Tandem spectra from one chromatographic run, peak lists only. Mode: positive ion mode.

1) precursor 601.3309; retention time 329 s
133.086/14.3;144.077/11.4;148.041/4.5;
166.088/8.0;177.109/5.2;182.056/5.0;
186.976/3.3;210.116/4.5;221.137/5.3;
233.069/5.0;421.833/3.6;486.283/3.3;
497.219/4.3;569.306/3.4;571.806/3.8;
599.325/41.5;599.660/31.0;601.331/100.0

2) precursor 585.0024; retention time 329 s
102.066/27.9;124.079/26.6;133.084/63.9;
144.075/100.0;146.090/25.9;166.086/46.8;
175.094/28.8;177.111/63.3;178.113/18.9;
188.103/32.0;210.117/18.7;212.128/19.1;
221.135/26.3;233.063/25.9;251.077/16.6;
305.158/19.8;393.214/24.6;435.215/15.1;
463.258/15.3;523.278/22.7;525.282/16.6;
558.011/20.5;569.320/18.7

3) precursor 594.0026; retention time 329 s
102.067/19.7;124.080/31.8;130.044/25.5;
133.086/99.8;134.089/24.8;144.076/56.4;
161.063/26.9;166.090/31.8;174.070/23.9;
177.111/100.0;188.103/66.4;189.104/20.0;
196.088/28.5;210.116/46.6;419.230/18.8;
449.238/20.9;463.251/27.8;578.825/22.3;
579.302/19.0

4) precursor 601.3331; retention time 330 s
102.067/5.0;133.086/14.1;144.074/13.1;
146.094/6.6;166.086/14.5;177.112/16.2;
178.111/4.2;221.132/4.2;228.079/3.7;
233.070/8.0;233.129/3.5;243.118/4.4;
305.151/5.4;375.202/4.5;391.207/5.3;
393.209/3.9;419.219/3.7;437.238/7.8;
463.262/6.2;551.296/3.7;569.310/5.1;
599.330/18.2;599.656/15.5;601.330/100.0

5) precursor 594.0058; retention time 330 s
102.068/37.5;111.039/12.9;111.071/17.8;
124.078/46.7;131.068/17.2;133.086/100.0;
134.089/22.1;137.053/16.0;137.074/18.2;
144.077/72.2;146.091/32.1;155.097/16.9;
159.102/14.4;166.088/27.8;174.071/16.4;
175.083/23.7;177.112/76.1;179.120/13.7;
188.101/13.1;210.114/50.9;221.138/21.6;
284.122/13.1;305.147/14.7;309.189/17.8;
431.034/14.1;465.561/14.2;551.301/20.0;
572.323/21.9

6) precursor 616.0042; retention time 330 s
133.088/7.2;144.075/11.7;166.088/5.7;
177.108/3.9;188.098/4.3;221.141/3.8;
233.064/4.3;419.220/4.8;449.234/3.5;
450.234/3.0;508.214/3.0;572.630/3.0;
596.500/3.3;597.283/3.1;614.005/19.0;
614.335/20.0;616.006/100.0

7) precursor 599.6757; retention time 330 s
111.069/13.3;117.089/31.7;133.085/88.2;
144.075/66.9;146.099/26.3;155.099/16.0;
166.088/34.7;177.112/100.0;188.108/14.8;
210.117/20.5;221.139/45.4;284.130/14.2;
287.151/14.6;437.237/17.8;584.977/13.7;
597.332/14.9

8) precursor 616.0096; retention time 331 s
122.065/8.2;133.085/21.8;136.071/6.8;
144.074/16.9;146.090/7.1;166.084/7.3;
177.112/12.2;178.116/8.6;210.116/8.5;
221.137/8.7;243.117/6.2;277.092/5.6;
287.140/6.2;347.142/5.8;347.167/7.2;
349.180/6.9;383.192/5.6;481.254/8.8;
481.283/5.6;569.345/8.0;587.016/6.8;
612.318/6.1;614.002/26.0;614.162/6.5;
614.336/41.0;616.007/100.0

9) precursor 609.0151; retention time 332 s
89.063/19.1;102.066/42.3;117.090/23.6;
124.079/47.5;133.087/62.4;137.060/21.6;
144.076/75.5;146.097/22.8;155.098/38.5;
165.083/13.3;166.089/57.6;174.073/20.9;
177.112/100.0;188.105/25.4;210.117/20.5;
218.098/14.7;221.136/16.0;265.165/17.8;
277.030/13.5;277.155/14.0;331.176/27.5;
359.905/14.0;383.812/15.1;428.221/13.5;
437.200/20.0;562.662/16.2;578.833/14.7

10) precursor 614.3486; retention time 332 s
102.066/26.0;124.082/51.4;133.086/75.7;
134.093/24.7;144.075/82.7;146.095/29.9;
155.098/25.8;159.102/25.2;161.050/18.1;
166.089/68.0;175.090/19.8;177.113/100.0;
188.102/50.5;199.098/18.1;207.054/19.8;
210.113/25.4;218.094/25.6;219.124/20.9;
221.138/58.2;232.132/28.6;393.208/25.8;
397.207/19.8;437.236/22.6;481.260/20.3;
525.290/20.5;566.284/21.1;569.314/19.0

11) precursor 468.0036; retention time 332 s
133.087/57.8;135.036/40.2;139.052/46.7;
144.074/100.0;146.092/57.4;160.041/51.2;
162.046/53.3;174.071/51.7;177.112/63.5;
189.041/46.7;196.084/97.1;207.046/35.3;
221.140/38.1;233.071/72.6;251.082/31.6;
262.122/49.2;321.120/41.0;350.170/37.3;
359.176/33.2;365.138/39.7;435.216/59.8;
438.234/32.4;466.255/97.6;466.498/60.6

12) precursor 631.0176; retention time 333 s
102.067/5.9;124.081/7.6;133.085/23.9;
138.031/8.9;144.075/11.2;166.090/8.4;
177.113/16.2;188.100/8.1;199.095/8.1;
221.133/10.1;233.065/7.0;236.120/5.4;
277.094/6.2;309.185/5.7;361.190/6.6;
559.295/6.3;614.340/12.3;628.676/32.0;
629.014/20.3;629.340/28.6;631.016/100.0

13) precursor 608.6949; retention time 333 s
102.067/66.8;111.069/26.2;124.082/33.9;
130.062/13.7;131.060/24.7;133.085/100.0;
144.075/42.6;146.089/29.3;166.087/48.6;
174.078/19.3;177.111/78.2;178.117/16.0;
188.098/29.5;254.143/16.2;265.170/18.9;
284.136/23.7;311.058/13.7;363.881/13.5;
370.930/13.7;372.185/15.0;374.103/14.5;
427.221/16.0;435.211/14.5;468.223/14.5;
475.698/14.1;481.254/21.8;543.455/16.2;
577.981/16.6

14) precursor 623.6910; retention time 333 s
455.989/3.3;475.993/3.3;477.989/4.7;
540.005/13.9;558.016/3.5;622.029/100.0

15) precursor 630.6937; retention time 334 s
102.070/28.2;124.080/33.2;133.085/80.1;
144.076/59.1;146.092/50.0;157.080/17.4;
161.047/24.7;168.105/30.3;175.091/32.2;
177.113/76.8;188.103/46.3;190.121/17.9;
196.084/15.6;204.076/16.8;221.142/40.7;
222.137/19.3;232.123/22.8;233.065/17.4;
243.121/18.3;265.166/29.3;303.131/15.2;
391.189/20.4;392.203/15.8;393.205/32.8;
437.236/15.2;513.675/21.2;525.289/16.2;
569.116/16.8;611.339/15.6;613.322/19.5;
622.042/17.4;628.672/100.0;629.002/53.8

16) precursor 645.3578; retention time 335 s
102.068/7.3;124.080/6.7;129.097/5.3;
133.084/16.9;139.031/4.4;144.076/15.7;
155.097/5.8;166.089/15.8;177.109/9.6;
188.098/14.2;210.122/7.7;221.135/17.5;
232.129/6.1;287.156/5.2;365.222/4.6;
375.196/5.2;428.736/5.3;452.449/4.2;
524.280/5.0;587.653/5.1;606.335/5.3;
608.336/4.4;626.988/4.6;643.351/14.3;
643.686/22.4;645.357/100.0

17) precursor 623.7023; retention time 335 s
393.972/3.4;413.976/3.1;475.993/3.3;
477.986/5.6;540.005/11.5;558.013/4.5;
622.028/100.0

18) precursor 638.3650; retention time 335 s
89.060/7.7;102.067/17.6;117.090/11.4;
122.066/7.5;124.080/17.0;133.085/100.0;
142.092/7.6;144.076/20.9;146.093/17.2;
166.089/7.4;177.111/46.2;184.075/7.5;
188.100/24.3;199.091/8.6;200.146/7.7;
210.118/7.8;221.142/10.0;222.140/9.5;
232.126/12.5;248.119/8.4;265.164/15.5;
283.179/8.3;298.175/7.5;424.203/7.5;
481.255/8.7;484.016/8.3;578.651/8.4;
602.030/8.2;614.357/7.7;616.344/8.5

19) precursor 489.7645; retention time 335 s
102.068/35.6;111.043/35.6;126.019/30.2;
133.085/100.0;137.059/38.1;138.032/30.8;
139.031/36.4;139.051/29.1;144.076/86.8;
146.093/55.2;152.058/30.0;166.086/28.6;
174.074/42.3;177.110/80.4;188.100/36.4;
189.041/33.1;199.092/45.1;207.051/49.9;
210.118/29.1;218.095/49.3;233.069/39.2;
244.126/28.0;251.076/28.6;277.101/30.8;
412.500/27.7;437.237/37.5;447.247/31.6;
489.765/84.6

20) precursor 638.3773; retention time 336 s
102.068/40.1;111.069/20.7;124.079/37.4;
131.070/19.0;133.086/100.0;144.075/76.6;
146.090/29.2;149.040/12.4;155.097/24.2;
159.099/18.0;161.114/15.0;166.088/51.1;
175.094/13.9;177.110/52.9;188.100/18.9;
192.097/14.0;219.120/15.4;221.130/14.9;
265.160/15.2;287.137/16.2;352.980/12.5;
507.265/17.5;567.289/15.9;616.342/19.5;
622.027/16.7

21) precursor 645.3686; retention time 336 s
124.079/25.1;133.084/100.0;144.076/29.4;
146.089/33.8;149.087/23.6;155.098/49.8;
166.089/90.1;177.112/56.6;210.113/37.9;
213.092/22.4;221.132/37.3;232.124/33.2;
233.073/28.0;254.149/33.8;265.151/23.0;
287.146/22.2;393.210/27.4;402.867/21.6;
415.354/21.6;507.613/22.4;511.215/24.8;
569.326/24.2;582.622/22.4;603.222/21.9;
615.352/22.2;622.021/23.6;643.351/45.5;
643.690/93.0

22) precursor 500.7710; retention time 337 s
102.066/48.1;124.086/57.4;130.047/26.7;
131.058/44.2;133.085/87.1;138.035/28.3;
144.076/82.1;146.093/27.5;166.090/58.0;
168.105/43.1;174.071/100.0;177.109/86.8;
196.083/30.5;207.050/25.6;218.096/28.3;
233.066/39.6;262.131/30.2;265.166/43.9;
277.091/65.7;336.154/32.2;349.187/26.4;
393.211/29.4;437.238/39.3;491.262/29.4;
498.267/26.4;499.267/43.7;500.772/47.8

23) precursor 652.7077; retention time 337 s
102.067/31.7;117.092/18.3;124.079/100.0;
131.070/18.0;133.084/80.2;134.086/18.3;
144.074/31.9;153.086/14.2;155.097/30.5;
166.089/37.3;168.104/19.6;177.112/99.0;
178.115/15.2;188.100/33.3;210.114/32.5;
221.136/21.9;232.126/18.7;235.787/15.8;
254.139/16.8;305.148/15.3;321.124/16.2;
365.195/12.7;421.845/13.2;498.604/13.4;
604.954/13.0;630.687/12.9;631.375/15.2;
636.321/21.3

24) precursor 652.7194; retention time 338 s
102.068/64.8;115.074/18.5;124.080/43.2;
131.069/13.7;133.086/100.0;144.076/58.1;
146.091/24.4;155.096/20.6;158.068/12.5;
166.056/15.4;166.089/19.2;168.104/12.1;
174.073/20.6;177.111/66.4;178.113/28.2;
188.104/22.2;207.056/12.6;221.136/28.9;
232.124/16.1;265.152/12.8;285.143/13.3;
373.726/12.6;388.223/12.1;391.186/16.8;
449.753/13.7;455.252/12.1;464.235/13.0;
468.236/12.1;492.208/14.4;588.314/12.5;
622.033/15.1;623.055/15.4;626.893/13.5;
632.136/13.7;636.344/13.7;648.850/15.1

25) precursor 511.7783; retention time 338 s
102.066/27.3;133.085/69.3;138.034/33.9;
144.076/50.7;152.058/55.0;161.043/24.1;
163.027/24.5;166.087/50.7;177.112/26.4;
189.046/42.2;196.084/30.3;206.940/25.9;
210.114/26.8;221.136/27.5;233.069/39.2;
240.113/27.8;262.123/25.7;375.209/22.3;
410.199/25.2;419.220/31.2;437.229/35.1;
508.748/28.4;511.777/100.0

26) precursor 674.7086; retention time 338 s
102.068/11.5;110.069/7.4;133.085/27.4;
144.075/12.7;146.095/9.3;153.074/6.3;
155.098/10.1;166.091/30.3;170.120/6.2;
175.093/7.2;177.112/22.1;188.103/6.1;
199.124/6.5;210.113/14.9;211.121/6.4;
212.105/6.7;221.139/12.8;223.087/6.1;
287.154/8.6;309.188/6.2;321.136/6.1;
321.956/6.4;349.179/15.5;419.239/6.2;
481.250/11.3;504.242/6.5;612.299/6.6;
613.336/9.2;641.341/7.7;672.710/9.9;
673.028/17.9;674.708/100.0

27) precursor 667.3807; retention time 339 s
102.067/48.4;124.079/24.9;133.085/82.5;
134.088/15.8;142.847/12.7;144.075/38.1;
146.091/20.6;155.067/12.9;155.097/16.1;
162.036/12.7;166.088/33.3;168.108/19.1;
177.111/100.0;178.114/18.0;199.833/13.8;
210.111/21.9;221.136/12.7;250.794/11.9;
254.138/11.9;384.811/13.0;465.110/12.0;
537.286/18.6;556.354/13.3;611.309/13.8;
622.031/40.2;644.015/12.2;647.976/12.5;
657.375/17.5

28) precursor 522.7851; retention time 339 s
133.086/62.9;137.059/31.4;138.032/23.6;
144.075/28.7;166.090/48.7;174.068/40.6;
177.111/25.3;188.102/23.6;193.065/21.8;
204.070/26.6;218.096/22.6;221.139/27.4;
232.121/23.6;233.070/34.7;240.116/25.9;
277.093/34.5;295.141/23.2;481.251/23.9;
513.267/22.8;521.277/95.8;522.784/100.0

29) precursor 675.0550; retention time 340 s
102.069/51.0;110.069/30.0;124.080/34.4;
129.103/53.0;131.065/24.8;133.086/100.0;
144.076/36.1;146.093/30.0;155.079/29.4;
166.087/33.2;168.110/20.4;177.112/50.1;
179.057/21.6;188.098/39.3;195.076/26.8;
221.139/30.9;265.168/30.0;399.933/20.7;
472.189/22.2;472.500/21.6;479.246/28.6;
481.255/25.1;552.984/23.6;622.004/34.7;
637.929/22.2;672.695/59.7;673.035/80.7;
673.380/68.5

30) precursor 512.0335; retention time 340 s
102.067/75.9;124.078/29.7;133.085/100.0;
134.087/38.6;139.049/24.9;140.025/21.5;
144.075/49.0;146.093/24.9;152.060/55.9;
155.100/28.1;166.089/41.4;174.072/45.8;
177.110/56.3;188.100/31.0;189.039/35.2;
196.084/29.5;207.050/22.2;210.114/25.7;
233.067/49.4;243.124/20.3;259.102/22.6;
321.121/30.4;331.181/21.1;453.213/20.5;
481.263/22.4;510.274/27.0;512.029/55.3

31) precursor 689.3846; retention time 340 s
101.074/10.1;114.039/11.5;124.081/15.7;
133.087/55.1;144.078/38.6;166.090/15.6;
177.111/35.4;178.117/10.8;187.161/9.7;
199.133/10.6;210.113/13.7;221.134/16.7;
222.141/14.9;245.128/9.7;249.101/9.9;
254.142/16.0;302.157/10.1;368.993/10.8;
369.708/10.8;537.791/12.4;540.007/16.0;
546.014/9.9;570.764/10.3;613.333/13.2;
622.025/12.7;635.729/9.9;673.394/10.1;
683.341/10.3;687.381/31.5;687.703/37.9;
689.382/100.0

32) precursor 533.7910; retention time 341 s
102.068/24.5;111.046/26.4;133.086/59.9;
137.061/32.8;138.031/28.4;144.076/81.9;
146.093/27.8;149.031/24.5;166.087/40.6;
177.111/97.0;178.119/33.3;188.104/24.5;
189.042/33.5;190.119/36.0;205.071/25.9;
217.105/27.8;218.092/26.2;233.063/42.9;
254.138/27.8;262.133/38.5;277.094/24.5;
295.070/33.5;359.182/25.0;525.283/41.5;
530.773/29.4;532.286/44.3;533.797/100.0

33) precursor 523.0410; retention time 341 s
102.065/55.0;122.065/22.0;124.079/30.1;
131.066/17.9;133.086/100.0;138.033/17.9;
144.076/48.6;146.093/37.1;152.060/23.4;
166.087/31.4;177.111/51.9;178.111/17.9;
188.102/28.9;218.099/20.4;221.141/24.2;
233.070/38.7;240.115/20.3;259.116/19.9;
321.122/26.0;331.174/17.7;381.204/20.6;
493.768/17.5;521.280/41.7;521.323/18.2;
521.532/29.4;523.040/36.4

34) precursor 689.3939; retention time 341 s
89.063/7.8;102.064/13.1;133.088/44.8;
144.074/39.7;146.094/13.5;155.099/20.7;
166.091/29.8;177.110/29.4;188.102/15.5;
199.125/12.4;210.114/12.8;236.111/10.1;
251.085/7.3;265.167/10.3;339.673/8.3;
347.175/7.7;349.173/7.3;359.939/8.4;
360.007/7.9;405.196/7.7;453.216/7.7;
463.250/13.7;481.270/10.2;489.897/7.5;
540.001/8.0;542.318/7.5;559.947/7.8;
583.487/8.2;602.015/7.9;613.343/12.9;
649.987/7.9;687.393/15.6;687.726/16.3;
689.386/100.0

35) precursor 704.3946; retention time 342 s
102.067/12.3;129.103/15.5;133.085/24.8;
144.076/28.4;177.115/9.5;183.110/8.5;
188.104/16.3;210.112/10.7;213.790/6.9;
260.103/9.2;307.086/7.2;375.199/8.4;
420.860/6.8;427.237/7.4;495.272/6.8;
510.345/6.7;523.301/7.0;569.291/8.8;
595.713/6.9;604.141/6.8;606.325/7.4;
644.008/25.8;645.004/12.4;660.141/7.9;
681.361/9.1;682.374/6.6;692.361/7.2;
702.046/15.3;702.387/28.2;702.733/11.9;
704.398/100.0

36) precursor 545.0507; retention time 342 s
87.046/21.8;102.069/40.0;124.080/37.8;
131.057/26.7;133.085/64.7;134.089/23.1;
140.027/23.5;144.078/62.2;152.055/26.1;
161.067/23.9;166.090/27.1;174.069/22.7;
188.103/58.8;196.085/26.1;232.131/28.2;
233.068/41.8;240.114/29.2;251.083/22.2;
287.141/35.3;437.232/26.5;447.230/29.4;
479.254/24.5;542.973/23.9;543.294/100.0;
543.548/46.3;545.051/93.3

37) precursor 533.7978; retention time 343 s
102.066/61.0;124.078/24.4;131.069/48.3;
133.085/100.0;137.060/16.4;144.077/68.6;
146.096/20.9;152.058/24.7;155.072/20.6;
166.089/35.8;168.106/36.3;174.072/15.7;
175.098/18.7;177.113/82.3;188.099/16.2;
196.083/18.3;199.096/21.6;221.135/15.6;
233.073/17.2;240.111/20.9;284.130/21.9;
349.187/16.9;375.206/21.8;425.222/18.7;
437.227/26.7;525.288/33.1;532.287/36.3;
533.796/40.7

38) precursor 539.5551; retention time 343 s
102.066/24.3;124.080/15.9;130.044/13.9;
131.056/16.6;133.086/100.0;138.028/15.4;
139.049/14.6;140.032/12.9;144.077/21.7;
146.094/16.4;152.058/21.6;155.102/16.4;
166.091/39.8;175.085/18.3;177.113/52.4;
188.103/38.9;196.085/30.5;210.113/14.3;
218.097/16.8;233.069/20.8;251.084/18.5;
276.159/15.4;321.121/19.6;338.889/16.2;
349.179/13.3;481.264/12.7

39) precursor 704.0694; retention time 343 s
87.054/24.9;102.076/27.8;123.037/23.2;
129.103/26.4;133.086/81.7;134.089/26.7;
136.076/23.2;144.078/34.2;157.059/26.1;
159.099/31.3;166.090/38.8;167.112/35.1;
177.111/31.0;187.144/36.8;197.132/27.3;
221.135/44.9;222.123/27.5;229.112/23.5;
241.140/25.2;244.131/24.6;260.106/63.5;
265.138/25.5;304.114/27.8;361.678/28.4;
428.378/23.5;501.292/24.1;507.281/26.4;
521.009/23.2;553.036/28.1;555.923/24.1;
644.008/100.0;653.408/27.3;668.916/33.0;
669.408/30.2;702.059/70.7;702.390/28.4

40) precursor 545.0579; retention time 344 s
102.067/73.4;124.080/64.9;126.039/23.4;
133.085/100.0;134.088/34.2;137.064/26.3;
139.032/26.8;144.074/57.7;146.094/45.0;
152.059/41.3;155.101/26.6;160.974/21.6;
166.088/99.4;174.069/32.8;175.092/23.9;
177.110/85.9;188.100/32.0;190.116/22.4;
218.097/28.4;221.138/31.5;251.081/22.6;
309.192/19.9;331.168/25.3;393.204/24.5;
419.228/20.5;427.138/22.0;437.230/22.6;
525.276/21.6;535.289/19.9;543.293/62.8;
543.548/23.4

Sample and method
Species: Homo sapiens
Acquired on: maXis
Study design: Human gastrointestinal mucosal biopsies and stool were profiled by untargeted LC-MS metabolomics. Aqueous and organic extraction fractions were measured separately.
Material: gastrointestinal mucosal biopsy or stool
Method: aqueous extract, maXis
Title: Human dataset
Keywords: Human, Gastrointestinal tract
